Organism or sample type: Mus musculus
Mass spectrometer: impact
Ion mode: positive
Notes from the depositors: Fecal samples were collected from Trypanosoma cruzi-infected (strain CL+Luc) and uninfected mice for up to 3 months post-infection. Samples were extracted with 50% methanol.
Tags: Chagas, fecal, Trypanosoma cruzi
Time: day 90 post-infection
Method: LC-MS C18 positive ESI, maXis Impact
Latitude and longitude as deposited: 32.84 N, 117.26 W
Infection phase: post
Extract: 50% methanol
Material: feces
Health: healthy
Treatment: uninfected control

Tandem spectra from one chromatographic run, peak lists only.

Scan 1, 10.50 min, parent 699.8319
380.2477 / 81, 409.2683 / 74, 410.2600 / 72, 439.2783 / 79, 447.2951 / 75, 497.3214 / 100, 643.4370 / 77, 643.7739 / 77, 677.7927 / 96, 697.4628 / 75

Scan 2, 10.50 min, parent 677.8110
99.0846 / 13, 108.0892 / 14, 117.0948 / 19, 175.1367 / 20, 447.2969 / 20, 674.9418 / 71, 675.1954 / 100, 675.4433 / 83, 675.6954 / 53, 675.9472 / 23

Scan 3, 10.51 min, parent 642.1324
117.0938 / 71, 375.2370 / 89, 389.2525 / 92, 431.2813 / 95, 438.2902 / 72, 447.2922 / 89, 489.3217 / 93, 505.3380 / 100, 621.4153 / 94, 638.6733 / 77

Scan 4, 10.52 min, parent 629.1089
117.0946 / 48, 380.2487 / 39, 389.2556 / 57, 409.2700 / 48, 438.2916 / 51, 447.2940 / 100, 467.3080 / 43, 505.3338 / 65, 563.3793 / 60, 621.4191 / 71

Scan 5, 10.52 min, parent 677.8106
117.0950 / 35, 157.1264 / 24, 389.2548 / 31, 447.2949 / 26, 505.3365 / 24, 674.9454 / 67, 675.1962 / 100, 675.4485 / 87, 675.6960 / 48, 675.9446 / 31

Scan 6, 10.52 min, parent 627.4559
117.0956 / 50, 380.2498 / 42, 389.2526 / 67, 409.2708 / 50, 447.2942 / 100, 467.3109 / 57, 496.3325 / 40, 505.3344 / 62, 563.3785 / 50, 621.4223 / 72

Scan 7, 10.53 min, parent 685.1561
117.0952 / 98, 388.2458 / 80, 389.2548 / 80, 409.2700 / 83, 417.2652 / 99, 438.2914 / 100, 446.2883 / 91, 447.2921 / 93, 475.3070 / 72, 504.3280 / 76

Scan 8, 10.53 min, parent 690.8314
447.2927 / 49, 563.3742 / 33, 621.4203 / 34, 687.1254 / 62, 687.4629 / 100, 687.7959 / 73, 688.1309 / 47, 688.4656 / 42, 688.7177 / 61, 688.9645 / 39

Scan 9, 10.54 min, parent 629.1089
371.2403 / 46, 380.2476 / 58, 389.2514 / 86, 409.2675 / 65, 438.2909 / 63, 447.2937 / 100, 467.3074 / 64, 505.3335 / 86, 563.3739 / 69, 621.4169 / 83

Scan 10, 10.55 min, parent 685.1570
388.2420 / 74, 389.2534 / 73, 409.2664 / 61, 417.2637 / 60, 438.2897 / 69, 446.2871 / 100, 447.2922 / 70, 475.3052 / 88, 504.3267 / 85, 629.0963 / 68

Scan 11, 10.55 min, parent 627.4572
117.0942 / 38, 389.2514 / 86, 409.2678 / 64, 438.2879 / 64, 447.2930 / 100, 467.3107 / 59, 496.3299 / 46, 505.3381 / 74, 563.3772 / 54, 621.4168 / 92

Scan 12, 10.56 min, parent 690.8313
389.2513 / 27, 447.2910 / 37, 505.3334 / 32, 679.4589 / 29, 687.1245 / 61, 687.4590 / 100, 687.7941 / 62, 688.4652 / 44, 688.7167 / 46, 688.9666 / 44

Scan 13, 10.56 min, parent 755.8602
87.0486 / 70, 117.0926 / 100, 157.1278 / 72, 175.1360 / 64, 483.3043 / 95, 677.4565 / 77, 678.1257 / 66, 692.4667 / 65, 736.4946 / 66, 741.1611 / 69

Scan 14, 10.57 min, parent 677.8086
117.0944 / 54, 389.2503 / 68, 447.2908 / 79, 505.3338 / 64, 563.3714 / 62, 621.4137 / 59, 674.9442 / 67, 675.1911 / 69, 675.4431 / 100, 675.6960 / 58

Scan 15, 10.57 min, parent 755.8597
87.0483 / 85, 99.0836 / 75, 151.0893 / 71, 425.2660 / 73, 467.3085 / 70, 483.3006 / 75, 621.4171 / 75, 677.7961 / 100, 737.4979 / 89, 740.8256 / 98

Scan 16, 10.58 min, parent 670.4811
366.2294 / 50, 389.2492 / 54, 395.2531 / 77, 409.2669 / 67, 424.2724 / 100, 438.2871 / 71, 453.2948 / 95, 467.3094 / 61, 482.3152 / 71, 511.3347 / 65

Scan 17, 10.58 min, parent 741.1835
99.0840 / 71, 115.0778 / 64, 157.1263 / 100, 175.1334 / 68, 475.3021 / 72, 504.3214 / 64, 692.1320 / 76, 692.4655 / 81, 737.4932 / 74, 738.5048 / 74

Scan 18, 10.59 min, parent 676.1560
409.2665 / 61, 419.2652 / 56, 438.2879 / 71, 447.2903 / 100, 453.2931 / 57, 505.3304 / 58, 563.3729 / 65, 621.4164 / 65, 673.1243 / 58, 673.4521 / 72

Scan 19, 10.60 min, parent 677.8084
117.0942 / 82, 389.2516 / 77, 424.2726 / 75, 447.2945 / 77, 453.2924 / 71, 505.3361 / 100, 511.3344 / 71, 674.9468 / 71, 675.1945 / 83, 675.4498 / 100

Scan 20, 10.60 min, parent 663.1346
108.0896 / 50, 117.0948 / 100, 175.1369 / 45, 389.2518 / 77, 447.2950 / 74, 460.3067 / 46, 505.3341 / 68, 563.3757 / 71, 621.4201 / 58, 661.4650 / 92

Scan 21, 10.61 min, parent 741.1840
99.0824 / 70, 117.0938 / 87, 446.2861 / 70, 447.2975 / 74, 461.2945 / 60, 505.3353 / 69, 665.4388 / 60, 700.7114 / 69, 737.4962 / 100, 739.4927 / 59

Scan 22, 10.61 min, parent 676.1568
389.2517 / 85, 409.2673 / 86, 438.2921 / 85, 447.2931 / 91, 453.2963 / 89, 505.3348 / 84, 563.3764 / 96, 621.4141 / 82, 673.4551 / 100, 673.9595 / 78

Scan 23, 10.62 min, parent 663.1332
117.0940 / 78, 175.1357 / 86, 389.2527 / 79, 433.2789 / 90, 438.2903 / 71, 447.2932 / 100, 489.3246 / 69, 505.3360 / 68, 563.3774 / 75, 621.4188 / 82

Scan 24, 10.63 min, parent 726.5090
115.0781 / 55, 117.0946 / 100, 157.1255 / 65, 380.2466 / 54, 468.2977 / 62, 482.3133 / 78, 505.3320 / 53, 526.3477 / 54, 677.4564 / 74, 707.1443 / 58

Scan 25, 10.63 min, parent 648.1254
115.0790 / 43, 117.0945 / 59, 157.1251 / 46, 389.2528 / 49, 438.2864 / 44, 447.2981 / 59, 505.3333 / 46, 628.7635 / 75, 629.0945 / 100, 629.4348 / 52

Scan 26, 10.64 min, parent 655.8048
117.0934 / 42, 380.2477 / 33, 409.2687 / 41, 431.2802 / 45, 438.2885 / 33, 460.3022 / 39, 652.9337 / 85, 653.1838 / 100, 653.4348 / 94, 653.6826 / 52

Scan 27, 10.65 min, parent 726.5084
117.0945 / 81, 389.2507 / 91, 409.2650 / 75, 419.2626 / 75, 447.2918 / 81, 468.3031 / 100, 505.3343 / 84, 621.4123 / 64, 679.4577 / 61, 723.4807 / 74

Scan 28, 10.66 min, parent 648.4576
117.0944 / 53, 389.2513 / 79, 409.2744 / 61, 438.2842 / 58, 447.2911 / 92, 505.3343 / 100, 563.3755 / 83, 621.4208 / 75, 628.7603 / 59, 629.0913 / 56

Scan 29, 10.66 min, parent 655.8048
402.2623 / 83, 409.2694 / 54, 431.2805 / 69, 438.2896 / 56, 447.2936 / 62, 460.3022 / 72, 652.9290 / 68, 653.1829 / 86, 653.4339 / 100, 653.6803 / 60

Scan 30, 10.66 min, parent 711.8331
117.0939 / 43, 175.1363 / 39, 389.2510 / 36, 467.3062 / 36, 662.7816 / 44, 663.1215 / 46, 663.4559 / 44, 679.4633 / 41, 709.9786 / 55, 710.2331 / 100

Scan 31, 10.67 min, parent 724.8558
175.1349 / 11, 447.2924 / 17, 468.3011 / 15, 497.3181 / 12, 621.4170 / 13, 721.1466 / 63, 721.4859 / 100, 721.8202 / 69, 722.1575 / 32, 722.4879 / 22

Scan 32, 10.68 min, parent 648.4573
117.0946 / 95, 380.2487 / 65, 389.2503 / 85, 409.2690 / 85, 438.2900 / 79, 447.2916 / 100, 467.3096 / 71, 505.3352 / 95, 563.3755 / 80, 621.4167 / 88

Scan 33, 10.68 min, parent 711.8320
117.0946 / 47, 447.2949 / 34, 496.3341 / 45, 505.3328 / 38, 563.3749 / 39, 621.4213 / 41, 663.1235 / 47, 679.4588 / 37, 709.9888 / 73, 710.2322 / 100

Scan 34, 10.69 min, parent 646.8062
389.2520 / 68, 438.2924 / 52, 447.2929 / 83, 467.3125 / 44, 505.3362 / 44, 563.3776 / 60, 621.4165 / 70, 643.4326 / 62, 643.7729 / 100, 644.1069 / 49

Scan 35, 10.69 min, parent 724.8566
117.0949 / 17, 447.2962 / 22, 467.3076 / 17, 505.3364 / 16, 679.4579 / 22, 721.1498 / 68, 721.2406 / 18, 721.4855 / 100, 721.8196 / 71, 722.1546 / 28

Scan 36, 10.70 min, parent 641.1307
117.0942 / 54, 380.2480 / 69, 389.2529 / 79, 409.2698 / 77, 438.2906 / 100, 447.2922 / 63, 467.3115 / 93, 467.8126 / 46, 496.3315 / 48, 505.3339 / 46

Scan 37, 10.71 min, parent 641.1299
380.2474 / 68, 389.2519 / 81, 409.2680 / 94, 438.2892 / 79, 438.7910 / 53, 447.2952 / 93, 467.3093 / 100, 496.3307 / 74, 505.3357 / 58, 525.3544 / 54

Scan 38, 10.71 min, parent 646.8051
389.2507 / 63, 409.2702 / 73, 438.2888 / 80, 447.2950 / 100, 467.3093 / 68, 496.3303 / 56, 505.3332 / 83, 563.3737 / 70, 621.4193 / 86, 643.7684 / 52

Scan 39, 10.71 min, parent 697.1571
115.0794 / 65, 447.2930 / 64, 453.2962 / 56, 648.4442 / 53, 677.4629 / 74, 677.7988 / 100, 678.1276 / 67, 678.4555 / 57, 678.6948 / 78, 678.9495 / 60

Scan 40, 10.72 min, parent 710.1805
117.0942 / 29, 175.1338 / 31, 388.2435 / 31, 389.2511 / 38, 447.2888 / 40, 621.4181 / 29, 706.4730 / 41, 706.8070 / 97, 707.1425 / 100, 707.4772 / 57

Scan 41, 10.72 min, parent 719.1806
410.2604 / 42, 468.3022 / 38, 497.3231 / 41, 662.7847 / 82, 663.1213 / 74, 663.4518 / 58, 696.8066 / 80, 697.1407 / 100, 697.4792 / 71, 717.1406 / 35

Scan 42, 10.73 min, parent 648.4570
389.2517 / 88, 409.2692 / 81, 438.2904 / 85, 447.2943 / 100, 467.3096 / 66, 505.3335 / 83, 621.4191 / 91, 645.4233 / 63, 645.6765 / 97, 645.9276 / 78

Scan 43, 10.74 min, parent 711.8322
388.2432 / 61, 417.2671 / 59, 447.2938 / 66, 467.3113 / 70, 475.3076 / 80, 504.3291 / 75, 563.3739 / 65, 679.4571 / 69, 709.9825 / 60, 710.2339 / 100

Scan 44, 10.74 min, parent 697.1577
117.0942 / 100, 389.2519 / 83, 409.2683 / 77, 447.2947 / 90, 453.2969 / 75, 482.3110 / 65, 505.3341 / 77, 511.3376 / 64, 648.4455 / 91, 679.4592 / 75

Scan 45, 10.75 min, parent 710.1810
388.2452 / 33, 409.2697 / 38, 447.2910 / 36, 475.3073 / 43, 563.3760 / 33, 679.4567 / 38, 706.4734 / 59, 706.8087 / 100, 707.1396 / 79, 707.4748 / 45

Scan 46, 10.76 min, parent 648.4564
389.2520 / 37, 409.2678 / 36, 438.2899 / 33, 447.2932 / 50, 467.3121 / 35, 621.4197 / 35, 645.4255 / 67, 645.6795 / 100, 645.9283 / 66, 646.1823 / 45

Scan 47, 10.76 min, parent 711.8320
117.0941 / 71, 389.2523 / 68, 438.2869 / 64, 447.2908 / 67, 475.3064 / 92, 533.3491 / 63, 563.3748 / 67, 679.4612 / 67, 696.8162 / 83, 710.2360 / 100

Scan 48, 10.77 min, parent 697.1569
117.0939 / 75, 175.1360 / 61, 380.2469 / 62, 438.2891 / 74, 447.2940 / 73, 453.2947 / 100, 482.3160 / 66, 505.3350 / 72, 563.3765 / 80, 621.4223 / 71

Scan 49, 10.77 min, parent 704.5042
389.2516 / 33, 409.2671 / 37, 446.2873 / 39, 447.2924 / 31, 467.3123 / 32, 475.3061 / 31, 504.3289 / 31, 648.1088 / 86, 648.4433 / 100, 648.7791 / 63

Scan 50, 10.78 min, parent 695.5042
117.0942 / 53, 389.2512 / 48, 424.2762 / 57, 447.2897 / 53, 453.2930 / 55, 505.3330 / 46, 679.4572 / 45, 692.1387 / 52, 692.4670 / 100, 692.8057 / 60

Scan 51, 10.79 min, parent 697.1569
117.0933 / 78, 409.2674 / 65, 419.2610 / 69, 424.2736 / 66, 438.2886 / 75, 447.2917 / 100, 453.2966 / 68, 482.3132 / 83, 505.3344 / 72, 679.4576 / 68

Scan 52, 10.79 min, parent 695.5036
389.2504 / 71, 424.2741 / 87, 438.2877 / 68, 447.2922 / 78, 453.2935 / 75, 505.3370 / 66, 648.1086 / 68, 679.4604 / 66, 692.1271 / 66, 692.4730 / 100

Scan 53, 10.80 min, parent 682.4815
117.0940 / 37, 447.2910 / 39, 662.7821 / 41, 663.1165 / 39, 678.9478 / 100, 679.2032 / 77, 679.4523 / 94, 680.4635 / 62, 680.7148 / 63, 680.9640 / 48

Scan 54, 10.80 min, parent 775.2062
99.0832 / 68, 117.0944 / 56, 409.2675 / 49, 438.2898 / 49, 467.3121 / 57, 525.3479 / 42, 621.4220 / 45, 696.8061 / 78, 697.1384 / 100, 697.4810 / 64

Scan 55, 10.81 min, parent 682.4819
175.1333 / 42, 389.2502 / 46, 447.2935 / 49, 662.7849 / 50, 678.9454 / 100, 679.1970 / 75, 679.4513 / 90, 680.4619 / 58, 680.7179 / 84, 680.9634 / 62

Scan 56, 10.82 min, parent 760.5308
117.0942 / 58, 417.2597 / 65, 461.2986 / 51, 526.3432 / 57, 697.1371 / 70, 697.4727 / 79, 711.8177 / 100, 757.5016 / 59, 757.7661 / 52, 758.0123 / 63

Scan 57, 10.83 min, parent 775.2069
409.2694 / 42, 438.2861 / 40, 467.3108 / 79, 512.3256 / 44, 679.4604 / 55, 696.8004 / 76, 697.1426 / 100, 760.1841 / 64, 760.5148 / 77, 760.8469 / 57

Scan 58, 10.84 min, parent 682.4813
117.0943 / 55, 431.2835 / 60, 447.2932 / 67, 460.3024 / 55, 678.9487 / 92, 679.1948 / 72, 679.4605 / 100, 680.4627 / 93, 680.7153 / 83, 680.9716 / 67

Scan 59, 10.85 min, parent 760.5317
151.0892 / 68, 461.2911 / 80, 490.3131 / 68, 505.3372 / 78, 548.3522 / 69, 696.8111 / 69, 697.1429 / 100, 745.8386 / 67, 757.5151 / 67, 758.0173 / 81

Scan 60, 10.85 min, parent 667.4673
175.1376 / 18, 380.2494 / 20, 447.2946 / 23, 467.3141 / 26, 621.4238 / 20, 648.1077 / 100, 648.4446 / 89, 648.7808 / 56, 649.1130 / 19, 663.7960 / 23

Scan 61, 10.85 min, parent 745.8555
117.0945 / 66, 439.2822 / 53, 453.2899 / 44, 475.3139 / 43, 696.8086 / 74, 697.1447 / 100, 697.4807 / 63, 697.8167 / 42, 726.4867 / 68, 742.5020 / 42

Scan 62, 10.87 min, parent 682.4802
117.0948 / 58, 409.2680 / 57, 431.2827 / 54, 447.2965 / 60, 460.3037 / 65, 665.4479 / 56, 679.4585 / 100, 680.4666 / 73, 680.7167 / 89, 680.9698 / 70

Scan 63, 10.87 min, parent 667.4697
389.2500 / 50, 438.2926 / 45, 447.2937 / 51, 496.3286 / 35, 505.3364 / 46, 563.3760 / 62, 621.4176 / 44, 648.1091 / 100, 648.4434 / 88, 648.7747 / 75

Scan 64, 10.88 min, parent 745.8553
99.0860 / 73, 117.0936 / 93, 410.2603 / 100, 446.2877 / 80, 468.3052 / 65, 681.4445 / 71, 682.4516 / 94, 696.8076 / 95, 697.1462 / 97, 731.1649 / 68

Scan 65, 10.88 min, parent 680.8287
389.2514 / 45, 431.2797 / 45, 460.3028 / 50, 677.4570 / 92, 677.7086 / 86, 677.9559 / 68, 678.2120 / 56, 678.4554 / 88, 678.7006 / 100, 678.9496 / 59

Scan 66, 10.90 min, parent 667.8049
389.2536 / 84, 409.2687 / 75, 447.2960 / 90, 467.3081 / 67, 496.3314 / 70, 505.3320 / 73, 563.3760 / 74, 621.4152 / 66, 648.1115 / 65, 648.4413 / 100

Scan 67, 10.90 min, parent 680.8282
409.2684 / 53, 433.2780 / 56, 518.3464 / 52, 677.4584 / 68, 677.7107 / 85, 677.9597 / 100, 678.2076 / 82, 678.4489 / 65, 678.7009 / 75, 678.9464 / 60

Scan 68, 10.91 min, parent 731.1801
417.2625 / 42, 438.2868 / 34, 447.2937 / 47, 475.3105 / 33, 621.4193 / 32, 682.1302 / 77, 682.4603 / 100, 682.8016 / 78, 711.4852 / 32, 728.4998 / 37

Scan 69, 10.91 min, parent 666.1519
389.2527 / 73, 438.2906 / 58, 447.2935 / 76, 467.3087 / 66, 505.3356 / 63, 563.3768 / 59, 621.4196 / 69, 662.7816 / 79, 663.1168 / 100, 663.4520 / 78

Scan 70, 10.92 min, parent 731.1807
117.0950 / 55, 389.2520 / 78, 431.2837 / 66, 438.2867 / 56, 447.2935 / 72, 504.3306 / 72, 505.3355 / 59, 682.1383 / 100, 682.4697 / 67, 682.7997 / 70

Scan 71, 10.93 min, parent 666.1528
389.2523 / 59, 409.2692 / 65, 438.2912 / 53, 447.2943 / 100, 467.3105 / 60, 496.3336 / 53, 505.3360 / 62, 621.4200 / 65, 662.7858 / 51, 663.1158 / 54

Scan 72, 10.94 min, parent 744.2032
389.2543 / 29, 439.2772 / 34, 447.2944 / 41, 497.3278 / 32, 667.4509 / 29, 667.7912 / 40, 740.4987 / 100, 740.8329 / 81, 741.1680 / 94, 741.4973 / 44

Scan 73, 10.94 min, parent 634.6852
633.4120 / 7, 634.4223 / 87, 634.5620 / 3, 634.6713 / 100, 634.8527 / 5, 634.9242 / 91, 635.1757 / 50

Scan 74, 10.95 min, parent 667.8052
117.0951 / 1, 380.2499 / 1, 389.2558 / 1, 409.2722 / 1, 438.2946 / 1, 447.2988 / 1, 467.3149 / 1, 505.3394 / 1, 621.4200 / 1, 667.7960 / 100

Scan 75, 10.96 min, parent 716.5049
667.4553 / 2, 667.7985 / 3, 668.1292 / 3, 696.8145 / 2, 697.1457 / 2, 713.9818 / 2, 714.2381 / 1, 714.4917 / 2, 714.9827 / 2, 716.4944 / 100

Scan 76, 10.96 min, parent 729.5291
417.2698 / 35, 447.2946 / 34, 467.3109 / 30, 475.3113 / 30, 504.3390 / 30, 725.8236 / 58, 726.1606 / 100, 726.4965 / 90, 726.8303 / 43, 727.5067 / 28

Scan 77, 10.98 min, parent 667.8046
380.2509 / 1, 389.2553 / 1, 409.2714 / 1, 438.2935 / 1, 447.2972 / 1, 467.3142 / 1, 505.3395 / 1, 563.3829 / 1, 621.4260 / 1, 667.7961 / 100

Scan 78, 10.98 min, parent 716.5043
117.0954 / 1, 438.2993 / 1, 467.3160 / 1, 667.4651 / 1, 667.7977 / 3, 668.1294 / 1, 697.1451 / 1, 713.9824 / 1, 714.2390 / 2, 716.4947 / 100

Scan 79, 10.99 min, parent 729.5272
475.3101 / 33, 504.3297 / 55, 504.8312 / 34, 563.3823 / 35, 679.4646 / 28, 682.1339 / 35, 725.8253 / 49, 726.1591 / 96, 726.4953 / 100, 727.1639 / 30

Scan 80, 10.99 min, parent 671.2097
667.4623 / 21, 667.7960 / 100, 668.1306 / 88, 668.4647 / 38, 668.7997 / 15, 669.1349 / 5

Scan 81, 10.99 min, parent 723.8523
380.2471 / 14, 438.2963 / 14, 446.2899 / 14, 475.3174 / 11, 505.3382 / 13, 667.4597 / 100, 667.7978 / 83, 668.1315 / 56, 668.4651 / 33, 682.4745 / 13

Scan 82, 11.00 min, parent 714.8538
424.2760 / 35, 438.2941 / 38, 453.2997 / 37, 467.3163 / 35, 667.4627 / 58, 667.7955 / 100, 668.1295 / 36, 711.4887 / 43, 711.8254 / 64, 712.1588 / 36

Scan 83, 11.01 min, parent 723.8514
409.2696 / 17, 417.2690 / 15, 446.2930 / 14, 496.3354 / 15, 667.4604 / 100, 667.7972 / 92, 668.1290 / 62, 668.4656 / 34, 701.4839 / 16, 701.8154 / 17

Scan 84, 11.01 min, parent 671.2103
667.4609 / 23, 667.7953 / 100, 668.1300 / 89, 668.4645 / 38, 668.7986 / 15, 669.1333 / 5

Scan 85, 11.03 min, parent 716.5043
409.2682 / 1, 424.2769 / 1, 453.2971 / 1, 482.3179 / 1, 540.3597 / 1, 667.7949 / 1, 668.1315 / 1, 714.7418 / 1, 714.9847 / 1, 716.4946 / 100

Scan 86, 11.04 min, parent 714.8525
395.2547 / 45, 438.2926 / 51, 447.2944 / 45, 453.2966 / 65, 667.4624 / 100, 667.7955 / 95, 668.1246 / 53, 709.4825 / 45, 711.4856 / 48, 711.8267 / 70

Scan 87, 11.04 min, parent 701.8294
679.4636 / 33, 682.1385 / 100, 682.2045 / 36, 682.4687 / 63, 682.8044 / 77, 683.1452 / 30, 698.9800 / 64, 699.2339 / 100, 699.4872 / 90, 699.7371 / 44

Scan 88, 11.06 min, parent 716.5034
424.2758 / 1, 447.2981 / 1, 453.2952 / 1, 482.3193 / 1, 496.3352 / 1, 511.3392 / 1, 714.2352 / 1, 714.4880 / 1, 714.7405 / 1, 716.4936 / 100

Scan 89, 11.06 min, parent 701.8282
117.0964 / 1, 431.2854 / 1, 682.1338 / 1, 682.2026 / 1, 682.4722 / 1, 698.9784 / 2, 699.2281 / 3, 699.4853 / 2, 699.7343 / 2, 701.8181 / 100

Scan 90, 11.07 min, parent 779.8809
438.2936 / 1, 467.8169 / 1, 497.3211 / 1, 667.4569 / 2, 668.1257 / 1, 716.1656 / 2, 716.4988 / 1, 731.1688 / 1, 731.5027 / 1, 779.8695 / 100

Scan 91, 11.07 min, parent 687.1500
409.2748 / 3, 667.4599 / 50, 667.7969 / 45, 668.1316 / 26, 668.4613 / 13, 668.8006 / 3, 671.1980 / 3, 671.4472 / 3, 683.4694 / 3, 687.1415 / 100

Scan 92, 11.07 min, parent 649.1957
117.0939 / 3, 424.7758 / 2, 447.2984 / 3, 505.3330 / 2, 519.3401 / 2, 583.4008 / 2, 645.6807 / 5, 645.9311 / 2, 647.4390 / 5, 649.1865 / 100

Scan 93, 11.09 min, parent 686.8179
389.2553 / 9, 438.2903 / 11, 447.2947 / 10, 667.4591 / 86, 667.7935 / 100, 668.1298 / 68, 668.4657 / 30, 671.1982 / 12, 683.1384 / 18, 683.4731 / 12

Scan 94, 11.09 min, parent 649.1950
117.0936 / 2, 137.1122 / 2, 409.2716 / 1, 468.3130 / 2, 475.3200 / 2, 526.3383 / 2, 645.9294 / 2, 646.4642 / 2, 647.4438 / 4, 649.1863 / 100

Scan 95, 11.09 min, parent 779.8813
432.2743 / 96, 447.3007 / 78, 468.3093 / 64, 667.4600 / 79, 701.4793 / 91, 701.8235 / 100, 716.1631 / 89, 716.4913 / 88, 737.5115 / 67, 765.1932 / 80

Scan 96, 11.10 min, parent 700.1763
409.2718 / 44, 447.2959 / 63, 460.3072 / 44, 489.3246 / 62, 505.3363 / 43, 696.7156 / 70, 696.8136 / 55, 696.9707 / 100, 697.1529 / 53, 697.4753 / 79

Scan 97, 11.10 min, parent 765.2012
395.2552 / 1, 447.2910 / 1, 468.2976 / 1, 497.3257 / 1, 716.1575 / 3, 716.4961 / 3, 716.8317 / 2, 745.8511 / 2, 761.5134 / 1, 765.1932 / 100

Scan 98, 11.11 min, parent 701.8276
402.2651 / 1, 431.2817 / 1, 438.2926 / 1, 447.2972 / 1, 460.3045 / 1, 467.3156 / 1, 489.3282 / 1, 505.3375 / 1, 699.4880 / 1, 701.8176 / 100

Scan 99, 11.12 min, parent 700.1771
389.2549 / 31, 409.2710 / 28, 431.2807 / 27, 679.4536 / 28, 696.4719 / 28, 696.7175 / 80, 696.9667 / 100, 697.1437 / 35, 697.2133 / 65, 697.4694 / 44

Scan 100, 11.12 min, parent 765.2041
117.0953 / 49, 409.2699 / 53, 439.2795 / 66, 468.2992 / 56, 584.3927 / 49, 701.4820 / 49, 716.1484 / 56, 716.4919 / 100, 737.5090 / 49, 762.5234 / 50

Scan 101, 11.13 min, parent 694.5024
402.2634 / 68, 409.2678 / 68, 431.2828 / 88, 433.2782 / 61, 438.2939 / 67, 460.3064 / 71, 460.8056 / 70, 467.3116 / 67, 489.3242 / 95, 692.9659 / 100

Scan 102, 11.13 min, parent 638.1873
133.0887 / 2, 388.2515 / 2, 446.2888 / 1, 606.4143 / 1, 634.4168 / 2, 634.6829 / 1, 634.7625 / 1, 634.9133 / 1, 635.4031 / 2, 638.1793 / 100

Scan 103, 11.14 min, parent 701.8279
402.2634 / 1, 409.2690 / 1, 431.2837 / 1, 433.2790 / 1, 438.2922 / 1, 447.2951 / 1, 467.3111 / 1, 679.4634 / 1, 699.2304 / 1, 701.8177 / 100

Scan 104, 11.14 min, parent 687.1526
389.2547 / 76, 438.2899 / 79, 447.2959 / 79, 496.3349 / 69, 525.3557 / 62, 563.3789 / 61, 667.4598 / 94, 667.7944 / 100, 679.4645 / 64, 685.4568 / 71

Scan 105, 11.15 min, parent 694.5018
380.2484 / 76, 402.2629 / 75, 409.2691 / 100, 431.2831 / 99, 433.2826 / 72, 460.3039 / 95, 467.3136 / 82, 489.3227 / 71, 692.4688 / 99, 692.9574 / 67

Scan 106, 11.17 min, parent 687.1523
389.2558 / 1, 409.2712 / 1, 438.2914 / 2, 447.2974 / 1, 467.3131 / 1, 496.3338 / 1, 563.3791 / 1, 679.4639 / 1, 685.4591 / 2, 687.1423 / 100

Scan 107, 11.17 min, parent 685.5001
389.2549 / 73, 409.2719 / 64, 438.2927 / 87, 447.2957 / 69, 467.3132 / 81, 496.3328 / 66, 505.3384 / 64, 621.4205 / 67, 679.4667 / 67, 682.4642 / 100

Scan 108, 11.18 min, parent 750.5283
380.2534 / 40, 446.2890 / 57, 447.2956 / 35, 475.3112 / 34, 562.3721 / 35, 679.4688 / 33, 686.8122 / 43, 701.4775 / 65, 701.8216 / 100, 702.1517 / 59

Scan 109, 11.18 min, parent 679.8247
351.2314 / 58, 380.2497 / 83, 389.2557 / 63, 409.2701 / 76, 438.2892 / 100, 438.7949 / 57, 447.2960 / 71, 467.3126 / 86, 496.3340 / 81, 525.3519 / 49

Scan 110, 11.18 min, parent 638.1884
540.3597 / 2, 555.3672 / 2, 634.9310 / 2, 635.3887 / 2, 635.4414 / 3, 638.1801 / 100

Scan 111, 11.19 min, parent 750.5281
380.2492 / 44, 388.2510 / 48, 438.2939 / 46, 446.2920 / 58, 679.4680 / 40, 686.8099 / 58, 687.1482 / 52, 701.4855 / 49, 701.8121 / 100, 702.1539 / 42

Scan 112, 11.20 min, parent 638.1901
359.2302 / 69, 439.2822 / 89, 447.2993 / 67, 460.3073 / 85, 525.3615 / 100, 634.7540 / 72

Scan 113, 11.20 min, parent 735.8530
453.3017 / 32, 467.3023 / 30, 482.3222 / 35, 686.8101 / 100, 687.1404 / 97, 687.4777 / 79, 716.1546 / 81, 716.4969 / 84, 716.8262 / 41, 717.1664 / 33

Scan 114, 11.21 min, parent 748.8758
475.3086 / 57, 496.3336 / 54, 504.3324 / 51, 701.4847 / 61, 701.8158 / 54, 702.1452 / 50, 745.1724 / 55, 745.5067 / 96, 745.8423 / 100, 746.1774 / 58

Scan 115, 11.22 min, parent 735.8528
467.3044 / 19, 482.3181 / 18, 686.8083 / 62, 687.1390 / 96, 687.4764 / 100, 687.8123 / 40, 716.1596 / 25, 716.4897 / 29, 716.8273 / 18, 717.1651 / 20

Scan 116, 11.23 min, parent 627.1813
90.9790 / 2, 216.9321 / 2, 510.8241 / 2, 624.4429 / 3, 624.9561 / 6, 627.1738 / 100

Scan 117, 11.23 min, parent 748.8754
504.3279 / 46, 686.8026 / 61, 687.1419 / 46, 701.8150 / 95, 702.1495 / 47, 745.1696 / 90, 745.5121 / 100, 745.8420 / 77, 746.5099 / 46, 746.7606 / 46

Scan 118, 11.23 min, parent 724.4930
132.1068 / 17, 701.4828 / 100, 701.8170 / 96, 702.1509 / 71, 702.4852 / 51, 702.8206 / 22, 720.8294 / 33, 721.1654 / 57, 721.4955 / 54, 721.8334 / 22
